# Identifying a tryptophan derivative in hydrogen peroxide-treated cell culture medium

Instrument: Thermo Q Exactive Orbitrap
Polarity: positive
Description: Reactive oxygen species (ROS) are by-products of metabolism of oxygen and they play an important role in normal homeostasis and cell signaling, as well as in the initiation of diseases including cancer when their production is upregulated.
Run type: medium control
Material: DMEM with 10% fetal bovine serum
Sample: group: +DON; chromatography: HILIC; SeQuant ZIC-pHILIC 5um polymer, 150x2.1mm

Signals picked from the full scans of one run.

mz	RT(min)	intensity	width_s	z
412.305	2.55	8.3e4	8	-
902.574	2.55	8.1e4	10	1
646.612	2.55	7.6e4	6	-
380.190	2.55	7.1e4	137	-
638.571	2.55	6.3e4	8	-
762.527	2.55	4.9e4	9	-
594.581	2.55	4.7e4	6	-
684.555	2.55	4.0e4	6	-
672.341	2.55	4.0e4	8	-
538.518	2.58	5.1e5	15	1
680.479	2.58	4.7e5	11	1
294.860	2.58	2.9e5	18	3
351.242	2.58	2.7e5	20	3
663.452	2.58	1.9e5	15	1
362.297	2.58	1.9e5	16	-
776.231	2.58	1.6e5	14	-
510.487	2.58	1.1e5	11	-
362.986	2.58	1.1e5	10	-
568.456	2.58	1.1e5	11	-
355.226	2.58	1.0e5	11	-
363.237	2.58	8.8e4	10	-
785.651	2.58	8.7e4	14	-
334.729	2.58	8.7e4	13	-
389.253	2.58	8.5e4	11	-
437.409	2.62	4.7e5	15	1
752.558	2.62	3.4e5	23	1
637.304	2.62	3.1e5	14	1
813.683	2.62	3.1e5	30	1
834.599	2.62	3.0e5	18	1
742.573	2.62	3.0e5	20	1
774.600	2.62	2.9e5	20	1
441.787	2.62	2.8e5	16	2
540.461	2.62	2.7e5	14	1
566.550	2.62	2.7e5	17	1
702.212	2.62	2.5e5	12	3
720.553	2.62	2.4e5	22	1
764.558	2.62	2.3e5	22	1
487.296	2.62	2.0e5	17	1
451.388	2.62	1.9e5	16	-
628.194	2.62	1.9e5	12	1
554.175	2.62	1.9e5	10	-
540.425	2.62	1.8e5	17	1
703.213	2.62	1.6e5	8	1
465.440	2.62	1.6e5	14	-
568.492	2.62	1.5e5	12	-
777.232	2.62	1.5e5	12	-
818.604	2.62	1.5e5	16	-
388.203	2.62	1.5e5	10	-
728.558	2.62	1.5e5	19	-
350.206	2.62	1.3e5	12	-
811.666	2.62	1.3e5	25	1
94.920	2.62	1.2e5	8	-
766.536	2.62	1.2e5	16	-
758.221	2.62	1.2e5	11	-
820.618	2.62	1.1e5	11	-
434.779	2.62	1.1e5	9	-
419.315	2.62	1.1e5	16	-
722.510	2.62	9.8e4	15	-
357.214	2.62	9.3e4	10	-
445.635	2.62	8.1e4	11	-
682.362	2.62	7.8e4	11	-
750.542	2.65	4.6e5	23	1
730.537	2.65	4.6e5	22	1
520.368	2.65	4.5e5	16	1
704.521	2.65	4.3e5	20	1
716.558	2.65	3.7e5	22	1
720.590	2.65	3.2e5	20	1
836.615	2.65	3.1e5	20	1
409.378	2.65	3.0e5	15	1
756.553	2.65	2.9e5	20	-
768.553	2.65	2.9e5	18	1
718.538	2.65	2.9e5	20	1
506.253	2.65	2.9e5	15	-
440.409	2.65	2.8e5	17	-
792.610	2.65	2.6e5	24	1
772.584	2.65	2.3e5	18	1
744.554	2.65	2.2e5	25	1
544.367	2.65	2.1e5	13	-
496.377	2.65	2.0e5	14	-
832.583	2.65	1.9e5	22	1
352.356	2.65	1.9e5	17	-
692.558	2.65	1.8e5	27	-
690.542	2.65	1.7e5	22	-
468.440	2.65	1.6e5	15	-
842.625	2.65	1.6e5	24	-
260.688	2.65	1.5e5	12	-
344.224	2.65	1.4e5	10	-
780.633	2.65	1.3e5	16	-
868.641	2.65	1.3e5	16	-
796.583	2.65	1.3e5	20	-
748.526	2.65	1.3e5	17	-
740.558	2.65	1.2e5	14	-
790.575	2.65	1.2e5	10	-
730.573	2.65	1.2e5	20	-
489.226	2.65	1.2e5	12	-
263.684	2.65	1.1e5	14	-
780.587	2.65	1.0e5	17	-
101.060	2.69	5.1e5	25	-
384.771	2.69	4.9e5	15	2
754.537	2.69	2.4e5	25	1
371.445	2.69	2.3e5	15	-
387.309	2.69	2.0e5	18	-
208.169	2.69	2.0e5	17	-
340.356	2.69	1.9e5	20	-
388.480	2.69	1.8e5	12	-
209.177	2.69	1.7e5	15	-
88.562	2.69	1.6e5	15	-
480.336	2.69	1.4e5	15	-
83.050	2.69	1.4e5	17	-
512.414	2.69	1.4e5	15	-
354.242	2.69	1.4e5	15	-
399.357	2.69	1.4e5	12	-
445.320	2.69	1.2e5	10	-
479.420	2.69	1.2e5	10	-
90.512	2.69	1.1e5	8	-
480.156	2.69	1.1e5	10	-
398.304	2.69	9.9e4	12	-
256.850	2.72	4.5e5	17	3
173.132	2.72	2.5e5	18	-
399.250	2.72	2.4e5	18	-
174.087	2.72	2.3e5	12	-
386.326	2.72	2.1e5	27	-
404.336	2.72	2.1e5	17	-
446.316	2.72	2.0e5	20	-
321.314	2.72	1.9e5	22	-
449.148	2.72	1.9e5	16	-
272.687	2.72	1.7e5	16	-
163.148	2.72	1.7e5	17	-
327.271	2.72	1.7e5	16	-
550.232	2.72	1.6e5	15	-
402.335	2.72	1.6e5	15	-
528.409	2.72	1.5e5	18	-
482.404	2.72	1.4e5	14	-
452.393	2.72	1.3e5	15	-
369.299	2.72	1.1e5	13	-
397.341	2.72	1.1e5	13	-
227.164	2.72	1.0e5	10	-
426.299	2.72	8.3e4	8	-
703.706	2.72	7.9e4	8	-
320.258	2.76	3.7e5	19	-
477.296	2.76	3.5e5	22	1
191.143	2.76	3.0e5	25	-
436.399	2.76	2.9e5	21	-
384.252	2.76	2.7e5	20	-
558.420	2.76	2.7e5	19	-
383.399	2.76	2.4e5	23	-
296.294	2.76	2.4e5	19	-
338.230	2.76	2.3e5	18	-
616.462	2.76	2.2e5	18	-
361.227	2.76	2.0e5	18	-
429.289	2.76	1.8e5	16	-
401.340	2.76	1.7e5	28	-
431.383	2.76	1.5e5	17	-
468.389	2.76	1.5e5	15	-
565.314	2.76	1.4e5	13	-
386.195	2.76	1.3e5	14	-
526.431	2.76	1.3e5	10	-
421.316	2.76	1.3e5	12	-
556.441	2.76	1.3e5	10	-
366.299	2.76	1.3e5	12	-
382.310	2.76	1.2e5	17	-
572.436	2.76	1.1e5	12	-
678.505	2.76	1.1e5	17	-
376.320	2.76	9.7e4	10	-
420.310	2.76	9.6e4	8	-
340.284	2.79	5.1e5	18	1
434.383	2.79	5.0e5	20	1
279.158	2.79	4.8e5	18	-
349.227	2.79	2.7e5	21	-
322.273	2.79	2.0e5	17	-
450.268	2.79	1.9e5	23	-
375.242	2.79	1.8e5	19	-
380.336	2.79	1.7e5	18	-
417.356	2.79	1.7e5	14	-
342.299	2.79	1.7e5	19	-
368.315	2.79	1.6e5	20	-
252.672	2.79	1.6e5	22	-
358.309	2.79	1.5e5	14	-
264.672	2.79	1.4e5	16	-
341.315	2.79	1.2e5	16	-
353.352	2.79	1.2e5	12	-
665.654	2.79	1.2e5	8	-
396.310	2.79	1.2e5	10	-
350.325	2.79	1.2e5	14	-
356.351	2.79	1.1e5	15	-
314.304	2.83	5.3e5	19	-
298.273	2.83	4.9e5	19	-
500.378	2.83	4.9e5	19	1
271.226	2.83	4.7e5	13	-
298.310	2.83	4.0e5	21	-
299.257	2.83	3.9e5	18	-
129.055	2.83	3.7e5	20	-
334.309	2.83	3.5e5	23	-
294.206	2.83	3.3e5	19	-
273.224	2.83	3.2e5	19	-
391.341	2.83	2.7e5	21	-
330.263	2.83	2.6e5	15	-
174.085	2.83	2.6e5	21	-
294.278	2.83	2.5e5	19	-
304.262	2.83	2.3e5	26	-
316.284	2.83	2.1e5	19	-
276.216	2.83	2.1e5	11	-
370.331	2.83	1.8e5	23	-
440.357	2.83	1.6e5	15	-
347.218	2.83	1.6e5	17	-
396.331	2.83	1.5e5	12	-
241.179	2.83	1.5e5	31	-
253.216	2.83	1.4e5	9	-
364.284	2.83	1.4e5	18	-
637.622	2.83	1.4e5	12	-
352.262	2.83	1.3e5	14	-
132.081	2.83	1.2e5	19	-
424.362	2.83	1.2e5	16	-
281.247	2.83	1.2e5	15	-
92.269	2.83	1.2e5	7	-
256.263	2.86	5.2e5	19	-
407.204	2.86	5.1e5	20	-
326.211	2.86	5.0e5	17	1
277.711	2.86	5.0e5	19	-
416.227	2.86	4.8e5	15	-
297.242	2.86	4.0e5	19	-
277.216	2.86	3.9e5	19	-
399.227	2.86	3.6e5	19	-
413.176	2.86	3.4e5	17	-
305.174	2.86	3.3e5	19	-
322.200	2.86	3.1e5	19	-
147.065	2.86	3.0e5	17	-
701.558	2.86	2.9e5	25	1
237.112	2.86	2.5e5	19	-
277.179	2.86	2.3e5	19	-
346.273	2.86	2.3e5	19	-
314.247	2.86	2.3e5	19	-
295.190	2.86	2.2e5	19	-
327.007	2.86	2.2e5	15	-
430.284	2.86	2.2e5	21	-
111.044	2.86	2.2e5	25	-
312.231	2.86	2.2e5	19	-
134.096	2.86	2.1e5	17	-
359.163	2.86	1.9e5	15	-
326.196	2.86	1.9e5	13	-
329.004	2.86	1.8e5	13	-
512.242	2.86	1.7e5	24	-
318.190	2.86	1.6e5	25	-
343.198	2.86	1.5e5	11	-
368.153	2.86	1.5e5	21	-
324.289	2.86	1.5e5	15	-
343.295	2.86	1.5e5	15	-
315.195	2.86	1.5e5	9	-
484.384	2.86	1.4e5	14	-
314.195	2.86	1.3e5	11	-
311.163	2.86	1.1e5	11	-
394.351	2.86	1.1e5	16	-
301.201	2.86	8.8e4	14	-
250.159	2.89	4.2e5	15	-
278.247	2.89	3.3e5	19	-
190.049	2.89	3.3e5	15	-
119.049	2.89	3.1e5	19	-
363.242	2.89	2.8e5	17	-
286.273	2.89	2.8e5	17	-
345.232	2.89	2.7e5	19	-
296.258	2.89	2.6e5	15	-
404.353	2.89	2.5e5	15	-
369.169	2.89	2.4e5	19	-
314.268	2.89	2.3e5	23	-
288.252	2.89	2.2e5	15	-
292.263	2.89	1.9e5	17	-
379.237	2.89	1.8e5	15	-
387.317	2.89	1.8e5	11	-
307.153	2.89	1.8e5	11	-
315.252	2.89	1.6e5	15	-
309.205	2.89	1.6e5	16	-
285.205	2.89	1.5e5	13	-
319.226	2.89	1.4e5	14	-
336.231	2.89	1.4e5	15	-
344.242	2.89	1.2e5	11	-
91.055	2.91	4.3e5	22	-
246.152	2.91	4.0e5	13	-
302.232	2.91	3.9e5	15	-
178.112	2.91	3.8e5	18	2
246.097	2.91	3.6e5	15	-
429.206	2.91	2.4e5	15	-
239.127	2.91	2.4e5	19	-
236.112	2.91	2.2e5	9	-
294.242	2.91	2.1e5	22	-
221.117	2.91	2.1e5	23	-
281.101	2.91	1.9e5	15	-
293.210	2.91	1.8e5	17	-
235.132	2.91	1.7e5	25	-
485.358	2.91	1.6e5	16	-
233.193	2.91	1.6e5	12	-
359.211	2.91	1.6e5	21	-
409.161	2.91	1.5e5	13	-
93.070	2.91	1.4e5	15	-
324.180	2.91	1.1e5	7	-
325.200	2.91	1.1e5	20	-
442.207	2.95	4.4e5	15	-
367.268	2.95	4.2e5	14	-
272.127	2.95	4.1e5	14	-
330.115	2.95	3.6e5	16	-
328.211	2.95	3.3e5	13	-
394.146	2.95	3.2e5	19	-
269.210	2.95	3.1e5	16	-
193.158	2.95	3.0e5	23	-
95.086	2.95	3.0e5	46	-
359.235	2.95	2.9e5	13	-
404.057	2.95	2.6e5	13	-
270.184	2.95	2.5e5	14	-
200.117	2.95	2.4e5	19	-
355.216	2.95	2.4e5	18	-
240.195	2.95	2.3e5	19	-
313.236	2.95	1.9e5	23	-
286.179	2.95	1.9e5	16	-
86.599	2.95	1.9e5	11	-
361.985	2.95	1.9e5	26	-
387.040	2.95	1.9e5	15	-
507.183	2.95	1.8e5	9	-
309.195	2.95	1.7e5	16	-
267.195	2.95	1.7e5	13	-
284.221	2.95	1.7e5	12	-
260.164	2.95	1.6e5	11	-
345.195	2.95	1.6e5	20	-
456.316	2.95	1.6e5	12	-
278.213	2.95	1.5e5	17	-
249.112	2.95	1.5e5	18	-
251.163	2.95	1.5e5	24	-
293.113	2.95	1.4e5	18	-
251.200	2.95	1.4e5	11	-
331.106	2.95	1.4e5	11	-
291.158	2.95	1.4e5	9	-
360.237	2.95	1.4e5	14	-
287.221	2.95	1.3e5	11	-
420.201	2.95	1.3e5	7	-
584.355	2.95	1.2e5	21	-
385.987	2.95	1.2e5	12	-
291.185	2.95	1.2e5	19	-
255.122	2.95	9.8e4	11	-
177.113	2.97	4.3e5	9	-
241.085	2.97	3.8e5	14	-
272.185	2.97	3.7e5	14	-
267.185	2.97	3.6e5	16	-
300.064	2.97	3.4e5	14	-
256.226	2.97	2.1e5	27	-
300.231	2.97	2.1e5	21	-
267.061	2.97	1.6e5	14	-
249.170	2.97	1.5e5	11	-
195.138	2.97	1.4e5	19	-
237.148	2.97	1.4e5	12	-
215.157	2.97	1.3e5	11	-
84.881	2.97	1.3e5	7	-
302.195	2.97	1.3e5	16	-
312.253	2.97	1.1e5	14	-
78.778	2.97	1.1e5	7	-
358.979	3.01	4.6e5	26	-
359.987	3.01	4.4e5	25	-
328.153	3.01	4.1e5	14	-
218.066	3.01	3.7e5	14	-
214.180	3.01	3.4e5	16	-
254.211	3.01	2.5e5	16	-
364.190	3.01	2.2e5	38	-
244.226	3.01	1.9e5	14	-
269.174	3.01	1.8e5	26	-
260.077	3.01	1.6e5	11	-
364.232	3.01	1.5e5	11	-
242.211	3.01	1.4e5	17	-
269.099	3.01	1.3e5	17	-
200.200	3.01	1.3e5	12	-
288.180	3.01	1.1e5	20	-
320.206	3.01	1.1e5	12	-
140.107	3.01	1.1e5	22	-
253.143	3.01	1.1e5	25	-
650.394	3.01	9.7e4	17	-
238.180	3.01	8.3e4	7	-
272.221	3.04	4.4e5	16	-
255.158	3.04	4.2e5	16	-
276.138	3.04	4.1e5	9	-
211.169	3.04	3.5e5	14	-
272.131	3.04	2.6e5	9	-
544.339	3.04	2.4e5	23	-
274.164	3.04	1.9e5	12	-
400.341	3.04	1.8e5	18	-
334.208	3.04	1.8e5	14	-
225.148	3.04	1.8e5	14	-
251.127	3.04	1.7e5	9	-
372.258	3.04	1.6e5	14	-
286.310	3.04	1.6e5	17	-
239.164	3.04	1.6e5	19	-
319.180	3.04	1.5e5	16	-
121.101	3.04	1.4e5	33	-
327.336	3.04	1.4e5	23	-
353.186	3.04	1.2e5	12	-
480.344	3.04	1.1e5	17	-
314.138	3.04	1.1e5	17	-
298.185	3.07	4.9e5	14	-
311.205	3.07	3.6e5	12	-
274.083	3.07	3.5e5	12	-
300.252	3.07	3.1e5	17	-
321.195	3.07	2.7e5	14	-
398.274	3.07	2.4e5	14	-
225.134	3.07	1.9e5	16	-
207.159	3.07	1.9e5	11	-
